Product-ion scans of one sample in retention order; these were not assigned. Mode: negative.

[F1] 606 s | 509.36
| ProductMz | int (%) |
| :--- | :--- |
| 126.90 | 100 |
| 222.07 | 62 |
| 287.04 | 77 |

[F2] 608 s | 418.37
| ProductMz | int (%) |
| :--- | :--- |
| 126.90 | 74 |
| 255.23 | 100 |
| 283.27 | 67 |

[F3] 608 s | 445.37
| ProductMz | int (%) |
| :--- | :--- |
| 162.07 | 45 |
| 163.07 | 5 |
| 177.09 | 100 |
| 178.10 | 7 |
| 283.26 | 4 |
| 445.37 | 25 |

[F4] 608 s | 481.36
| ProductMz | int (%) |
| :--- | :--- |
| 126.90 | 100 |
| 165.09 | 28 |
| 185.06 | 29 |
| 389.25 | 26 |
| 420.35 | 28 |

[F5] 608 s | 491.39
| ProductMz | int (%) |
| :--- | :--- |
| 116.93 | 48 |
| 126.90 | 99 |
| 177.09 | 57 |
| 445.36 | 100 |
| 446.37 | 51 |

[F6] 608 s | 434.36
| ProductMz | int (%) |
| :--- | :--- |
| 126.91 | 100 |

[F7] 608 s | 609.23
| ProductMz | int (%) |
| :--- | :--- |
| 126.90 | 100 |

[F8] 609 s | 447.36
| ProductMz | int (%) |
| :--- | :--- |
| 162.07 | 43 |
| 163.07 | 16 |
| 163.09 | 7 |
| 176.08 | 8 |
| 177.09 | 100 |
| 178.10 | 58 |
| 179.10 | 12 |
| 363.18 | 56 |
| 374.34 | 16 |
| 375.34 | 9 |
| 433.26 | 37 |
| 433.41 | 10 |
| 445.36 | 7 |

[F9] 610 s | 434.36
| ProductMz | int (%) |
| :--- | :--- |
| 374.34 | 100 |

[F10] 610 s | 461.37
| ProductMz | int (%) |
| :--- | :--- |
| 460.32 | 100 |

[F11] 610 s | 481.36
| ProductMz | int (%) |
| :--- | :--- |
| 417.41 | 100 |

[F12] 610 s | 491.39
| ProductMz | int (%) |
| :--- | :--- |
| 126.91 | 100 |
| 392.36 | 80 |

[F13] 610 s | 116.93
| ProductMz | int (%) |
| :--- | :--- |
| 100.93 | 25 |
| 116.93 | 100 |

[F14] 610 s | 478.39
| ProductMz | int (%) |
| :--- | :--- |
| 301.25 | 100 |

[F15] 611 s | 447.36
| ProductMz | int (%) |
| :--- | :--- |
| 162.07 | 45 |
| 177.09 | 100 |
| 363.19 | 93 |
| 433.26 | 27 |
| 445.37 | 18 |

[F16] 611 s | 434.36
| ProductMz | int (%) |
| :--- | :--- |
| 299.05 | 85 |
| 375.32 | 100 |

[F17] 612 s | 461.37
| ProductMz | int (%) |
| :--- | :--- |
| 122.03 | 48 |
| 374.34 | 100 |

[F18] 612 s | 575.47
| ProductMz | int (%) |
| :--- | :--- |
| 126.90 | 38 |
| 241.22 | 13 |
| 242.22 | 4 |
| 255.23 | 4 |
| 575.43 | 16 |
| 575.47 | 100 |

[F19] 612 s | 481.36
| ProductMz | int (%) |
| :--- | :--- |
| 126.90 | 100 |
| 421.29 | 61 |

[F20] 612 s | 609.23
| ProductMz | int (%) |
| :--- | :--- |
| 126.91 | 100 |

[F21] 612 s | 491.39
| ProductMz | int (%) |
| :--- | :--- |
| 116.93 | 100 |
| 176.08 | 94 |
| 445.37 | 94 |

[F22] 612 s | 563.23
| ProductMz | int (%) |
| :--- | :--- |
| 116.93 | 21 |
| 126.91 | 100 |
| 365.17 | 7 |
| 523.24 | 10 |
| 561.46 | 9 |

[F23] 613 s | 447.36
| ProductMz | int (%) |
| :--- | :--- |
| 162.07 | 19 |
| 177.09 | 60 |
| 178.10 | 23 |
| 283.27 | 32 |
| 284.27 | 14 |
| 363.18 | 100 |
| 433.26 | 31 |
| 445.38 | 14 |

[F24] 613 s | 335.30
| ProductMz | int (%) |
| :--- | :--- |
| 335.30 | 100 |

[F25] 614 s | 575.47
| ProductMz | int (%) |
| :--- | :--- |
| 126.91 | 28 |
| 212.08 | 3 |
| 227.20 | 4 |
| 241.22 | 12 |
| 575.44 | 9 |
| 575.47 | 100 |

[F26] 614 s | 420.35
| ProductMz | int (%) |
| :--- | :--- |
| 280.69 | 100 |
| 375.33 | 93 |

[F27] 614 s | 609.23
| ProductMz | int (%) |
| :--- | :--- |
| 126.90 | 100 |
| 533.35 | 6 |

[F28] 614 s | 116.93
| ProductMz | int (%) |
| :--- | :--- |
| 116.93 | 100 |

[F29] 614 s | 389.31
| ProductMz | int (%) |
| :--- | :--- |
| 329.29 | 100 |
| 330.29 | 67 |

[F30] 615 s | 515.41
| ProductMz | int (%) |
| :--- | :--- |
| 112.99 | 4 |
| 126.90 | 7 |
| 165.06 | 3 |
| 515.41 | 100 |

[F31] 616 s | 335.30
| ProductMz | int (%) |
| :--- | :--- |
| 335.30 | 100 |

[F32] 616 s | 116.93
| ProductMz | int (%) |
| :--- | :--- |
| 100.93 | 65 |
| 116.93 | 100 |

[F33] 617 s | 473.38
| ProductMz | int (%) |
| :--- | :--- |
| 124.04 | 8 |
| 219.09 | 13 |
| 310.28 | 8 |
| 311.30 | 20 |
| 457.35 | 14 |
| 473.38 | 100 |

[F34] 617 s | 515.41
| ProductMz | int (%) |
| :--- | :--- |
| 126.91 | 7 |
| 365.18 | 5 |
| 515.41 | 100 |

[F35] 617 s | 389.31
| ProductMz | int (%) |
| :--- | :--- |
| 169.12 | 29 |
| 329.28 | 33 |
| 329.29 | 31 |
| 389.31 | 100 |

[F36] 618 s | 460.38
| ProductMz | int (%) |
| :--- | :--- |
| 297.28 | 100 |

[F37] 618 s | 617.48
| ProductMz | int (%) |
| :--- | :--- |
| 126.90 | 45 |
| 283.27 | 11 |
| 286.28 | 7 |
| 311.29 | 10 |
| 349.21 | 8 |
| 363.18 | 100 |
| 364.19 | 26 |
| 365.17 | 14 |
| 365.19 | 10 |
| 531.37 | 72 |
| 532.38 | 23 |
| 601.45 | 72 |
| 602.46 | 22 |
| 603.45 | 10 |
| 617.48 | 29 |

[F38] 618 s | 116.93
| ProductMz | int (%) |
| :--- | :--- |
| 100.93 | 44 |
| 116.93 | 100 |

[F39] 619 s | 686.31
| ProductMz | int (%) |
| :--- | :--- |
| 116.93 | 35 |
| 126.90 | 54 |
| 174.84 | 18 |
| 283.26 | 65 |
| 312.29 | 42 |
| 313.30 | 19 |
| 641.57 | 100 |
| 642.57 | 44 |
| 642.59 | 21 |

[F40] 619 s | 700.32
| ProductMz | int (%) |
| :--- | :--- |
| 126.90 | 19 |
| 236.05 | 5 |
| 297.28 | 5 |
| 305.00 | 5 |
| 312.29 | 86 |
| 313.30 | 25 |
| 368.36 | 4 |
| 426.28 | 4 |
| 456.26 | 11 |
| 476.28 | 13 |
| 477.28 | 6 |
| 496.28 | 19 |
| 516.29 | 14 |
| 641.57 | 100 |
| 642.57 | 27 |
| 643.58 | 5 |

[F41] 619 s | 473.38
| ProductMz | int (%) |
| :--- | :--- |
| 219.09 | 10 |
| 309.28 | 7 |
| 387.28 | 8 |
| 473.10 | 8 |
| 473.22 | 7 |
| 473.36 | 8 |
| 473.39 | 100 |

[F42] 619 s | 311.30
| ProductMz | int (%) |
| :--- | :--- |
| 221.07 | 6 |
| 311.29 | 100 |

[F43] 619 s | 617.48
| ProductMz | int (%) |
| :--- | :--- |
| 126.90 | 100 |
| 283.27 | 13 |
| 284.26 | 18 |
| 285.27 | 12 |
| 363.19 | 79 |
| 364.18 | 42 |
| 365.19 | 19 |
| 497.48 | 11 |
| 531.37 | 83 |
| 532.37 | 54 |
| 601.45 | 69 |
| 602.45 | 66 |
| 603.45 | 12 |
| 617.48 | 27 |

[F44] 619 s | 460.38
| ProductMz | int (%) |
| :--- | :--- |
| 297.28 | 100 |

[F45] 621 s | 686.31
| ProductMz | int (%) |
| :--- | :--- |
| 116.93 | 17 |
| 126.91 | 87 |
| 283.26 | 47 |
| 312.29 | 44 |
| 313.30 | 16 |
| 476.28 | 15 |
| 496.28 | 18 |
| 520.32 | 16 |
| 641.57 | 100 |
| 642.57 | 27 |

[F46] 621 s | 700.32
| ProductMz | int (%) |
| :--- | :--- |
| 126.90 | 9 |
| 134.90 | 5 |
| 305.01 | 4 |
| 312.29 | 94 |
| 313.30 | 27 |
| 314.29 | 4 |
| 340.23 | 6 |
| 456.27 | 18 |
| 457.27 | 4 |
| 476.27 | 13 |
| 496.29 | 10 |
| 516.29 | 15 |
| 517.29 | 5 |
| 540.27 | 7 |
| 641.57 | 100 |
| 642.58 | 31 |
| 700.41 | 5 |

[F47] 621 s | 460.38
| ProductMz | int (%) |
| :--- | :--- |
| 358.30 | 100 |

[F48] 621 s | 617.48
| ProductMz | int (%) |
| :--- | :--- |
| 126.90 | 49 |
| 255.23 | 9 |
| 283.27 | 34 |
| 284.27 | 14 |
| 363.18 | 84 |
| 364.19 | 12 |
| 365.18 | 13 |
| 531.37 | 52 |
| 532.38 | 39 |
| 533.37 | 17 |
| 601.45 | 100 |
| 602.45 | 39 |
| 603.44 | 14 |
| 617.48 | 31 |

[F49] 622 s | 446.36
| ProductMz | int (%) |
| :--- | :--- |
| 162.07 | 78 |
| 163.07 | 27 |
| 176.08 | 24 |
| 177.09 | 100 |
| 178.10 | 23 |
| 229.59 | 23 |
| 283.26 | 30 |
| 284.27 | 28 |
| 363.19 | 24 |
| 433.26 | 25 |
| 446.37 | 26 |

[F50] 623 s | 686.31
| ProductMz | int (%) |
| :--- | :--- |
| 126.90 | 16 |
| 242.79 | 18 |
| 255.23 | 19 |
| 264.00 | 12 |
| 283.27 | 39 |
| 297.28 | 20 |
| 298.27 | 17 |
| 312.29 | 73 |
| 496.28 | 14 |
| 641.57 | 100 |
| 642.58 | 23 |

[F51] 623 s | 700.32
| ProductMz | int (%) |
| :--- | :--- |
| 126.90 | 10 |
| 285.00 | 4 |
| 312.29 | 100 |
| 313.29 | 17 |
| 436.26 | 5 |
| 456.27 | 11 |
| 457.27 | 4 |
| 476.27 | 17 |
| 477.27 | 4 |
| 496.28 | 17 |
| 516.29 | 13 |
| 517.29 | 6 |
| 540.28 | 5 |
| 641.57 | 77 |
| 642.58 | 23 |
| 698.41 | 4 |

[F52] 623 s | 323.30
| ProductMz | int (%) |
| :--- | :--- |
| 323.29 | 100 |

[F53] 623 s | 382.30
| ProductMz | int (%) |
| :--- | :--- |
| 326.31 | 100 |

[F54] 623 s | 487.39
| ProductMz | int (%) |
| :--- | :--- |
| 443.35 | 100 |

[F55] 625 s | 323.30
| ProductMz | int (%) |
| :--- | :--- |
| 323.30 | 100 |

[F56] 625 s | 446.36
| ProductMz | int (%) |
| :--- | :--- |
| 162.07 | 45 |
| 177.09 | 100 |
| 283.26 | 73 |
| 433.26 | 26 |

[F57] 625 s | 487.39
| ProductMz | int (%) |
| :--- | :--- |
| 443.35 | 100 |

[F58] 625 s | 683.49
| ProductMz | int (%) |
| :--- | :--- |
| 126.91 | 24 |
| 242.79 | 9 |
| 255.23 | 11 |
| 256.24 | 10 |
| 281.25 | 19 |
| 283.26 | 31 |
| 312.29 | 27 |
| 400.25 | 9 |
| 478.29 | 9 |
| 496.29 | 10 |
| 506.33 | 12 |
| 533.35 | 13 |
| 637.38 | 18 |
| 637.40 | 12 |
| 681.41 | 25 |
| 683.49 | 100 |

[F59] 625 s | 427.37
| ProductMz | int (%) |
| :--- | :--- |
| 365.16 | 100 |

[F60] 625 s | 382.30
| ProductMz | int (%) |
| :--- | :--- |
| 126.90 | 100 |
| 285.29 | 45 |
| 326.31 | 43 |
| 335.29 | 68 |

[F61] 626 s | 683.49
| ProductMz | int (%) |
| :--- | :--- |
| 116.93 | 15 |
| 126.90 | 79 |
| 242.79 | 18 |
| 255.23 | 30 |
| 281.25 | 35 |
| 282.25 | 16 |
| 312.29 | 27 |
| 522.28 | 21 |
| 533.35 | 23 |
| 607.01 | 19 |
| 681.42 | 17 |
| 683.49 | 100 |

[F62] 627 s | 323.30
| ProductMz | int (%) |
| :--- | :--- |
| 323.30 | 100 |

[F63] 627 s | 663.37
| ProductMz | int (%) |
| :--- | :--- |
| 126.91 | 32 |
| 130.94 | 8 |
| 187.88 | 11 |
| 363.19 | 38 |
| 364.19 | 11 |
| 531.37 | 55 |
| 532.37 | 19 |
| 601.45 | 46 |
| 602.44 | 8 |
| 602.45 | 12 |
| 603.45 | 12 |
| 617.48 | 100 |
| 618.49 | 59 |
| 619.37 | 56 |
| 619.48 | 23 |
| 620.37 | 29 |
| 621.39 | 9 |
| 663.36 | 16 |

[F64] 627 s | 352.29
| ProductMz | int (%) |
| :--- | :--- |
| 219.09 | 100 |
| 220.08 | 79 |
| 256.24 | 68 |
| 306.20 | 58 |
| 352.28 | 83 |

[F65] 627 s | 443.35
| ProductMz | int (%) |
| :--- | :--- |
| 112.99 | 45 |
| 177.09 | 54 |
| 240.23 | 24 |
| 280.27 | 16 |
| 283.27 | 30 |
| 365.16 | 47 |
| 366.16 | 27 |
| 443.35 | 100 |

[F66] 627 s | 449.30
| ProductMz | int (%) |
| :--- | :--- |
| 363.19 | 100 |
| 364.19 | 48 |
| 365.18 | 15 |
| 381.19 | 9 |
| 405.29 | 10 |
| 433.26 | 59 |
| 434.26 | 27 |

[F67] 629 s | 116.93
| ProductMz | int (%) |
| :--- | :--- |
| 100.93 | 58 |
| 116.67 | 7 |
| 116.93 | 100 |

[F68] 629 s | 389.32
| ProductMz | int (%) |
| :--- | :--- |
| 329.29 | 100 |

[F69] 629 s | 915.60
| ProductMz | int (%) |
| :--- | :--- |
| 116.93 | 14 |
| 126.90 | 99 |
| 255.23 | 25 |
| 283.26 | 19 |
| 915.60 | 100 |

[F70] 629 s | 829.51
| ProductMz | int (%) |
| :--- | :--- |
| 116.93 | 12 |
| 126.91 | 33 |
| 184.88 | 5 |
| 235.08 | 6 |
| 249.19 | 79 |
| 250.19 | 12 |
| 255.23 | 5 |
| 274.55 | 4 |
| 281.25 | 5 |
| 301.22 | 100 |
| 302.22 | 17 |
| 303.23 | 4 |
| 343.22 | 5 |
| 537.28 | 7 |
| 537.31 | 15 |
| 538.31 | 5 |
| 785.68 | 10 |

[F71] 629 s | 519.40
| ProductMz | int (%) |
| :--- | :--- |
| 116.93 | 16 |
| 126.90 | 6 |
| 138.02 | 7 |
| 297.04 | 9 |
| 329.29 | 10 |
| 473.39 | 100 |
| 474.39 | 37 |
| 475.39 | 6 |

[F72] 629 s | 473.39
| ProductMz | int (%) |
| :--- | :--- |
| 219.09 | 9 |
| 220.09 | 7 |
| 457.35 | 8 |
| 458.36 | 6 |
| 473.28 | 5 |
| 473.39 | 100 |
| 473.43 | 5 |

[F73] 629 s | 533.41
| ProductMz | int (%) |
| :--- | :--- |
| 473.39 | 100 |
| 474.39 | 28 |
| 475.38 | 6 |

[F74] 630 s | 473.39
| ProductMz | int (%) |
| :--- | :--- |
| 126.91 | 21 |
| 151.05 | 4 |
| 387.28 | 7 |
| 457.36 | 11 |
| 473.28 | 5 |
| 473.39 | 100 |

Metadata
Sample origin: Asparagopsis taxiformis
Instrument: Bruker timsTOF
Sampling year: 2023
Material: gametophyte thalli
Time: Summer
Run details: fractiontype: D'; site: Shikmona
Dataset: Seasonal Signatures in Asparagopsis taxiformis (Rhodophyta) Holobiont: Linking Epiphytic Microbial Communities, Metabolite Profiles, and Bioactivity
